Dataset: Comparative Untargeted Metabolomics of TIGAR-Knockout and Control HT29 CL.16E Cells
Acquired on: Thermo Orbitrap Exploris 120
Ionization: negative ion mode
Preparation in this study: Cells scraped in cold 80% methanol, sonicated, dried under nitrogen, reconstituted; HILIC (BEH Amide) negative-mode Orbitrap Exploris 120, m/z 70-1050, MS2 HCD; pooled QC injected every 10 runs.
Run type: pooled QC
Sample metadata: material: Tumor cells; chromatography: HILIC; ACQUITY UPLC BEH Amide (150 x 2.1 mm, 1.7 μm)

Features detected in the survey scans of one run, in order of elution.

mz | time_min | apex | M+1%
183.0276 | 5.83 | 7.0e4 | -
222.0620 | 5.83 | 6.3e5 | 12
159.0300 | 5.83 | 5.9e5 | 7
257.0069 | 5.83 | 5.2e5 | -
359.1189 | 5.83 | 5.0e5 | 13
339.1993 | 5.83 | 4.8e5 | 23
337.0000 | 5.83 | 4.2e5 | -
226.9963 | 5.83 | 4.1e5 | -
237.9021 | 5.83 | 3.9e5 | -
229.0119 | 5.83 | 3.8e5 | -
370.9790 | 5.83 | 3.2e5 | -
294.9083 | 5.83 | 3.2e5 | -
255.9127 | 5.83 | 3.0e5 | -
378.9806 | 5.83 | 2.8e5 | -
358.9471 | 5.83 | 2.8e5 | -
398.9551 | 5.83 | 2.7e5 | -
156.9363 | 5.83 | 2.7e5 | -
256.9101 | 5.83 | 1.9e5 | -
337.0347 | 5.83 | 1.9e5 | -
225.0616 | 5.83 | 1.9e5 | -
399.9236 | 5.83 | 1.8e5 | -
318.9894 | 5.83 | 1.7e5 | -
281.0698 | 5.83 | 1.6e5 | -
218.9469 | 5.83 | 1.6e5 | -
331.8981 | 5.83 | 1.6e5 | -
160.0377 | 5.83 | 1.6e5 | -
285.0190 | 5.83 | 1.4e5 | -
256.9176 | 5.83 | 1.3e5 | -
378.9559 | 5.83 | 1.2e5 | -
293.0448 | 5.83 | 1.2e5 | -
316.9736 | 5.83 | 1.2e5 | -
177.9911 | 5.83 | 1.1e5 | -
223.0014 | 5.83 | 1.1e5 | -
263.9685 | 5.83 | 1.0e5 | -
217.0120 | 5.83 | 9.9e4 | -
367.1048 | 5.83 | 8.7e4 | -
246.9501 | 5.83 | 7.9e4 | -
321.1304 | 5.83 | 7.6e4 | -
223.0127 | 5.83 | 7.4e4 | -
242.9602 | 5.83 | 7.3e4 | -
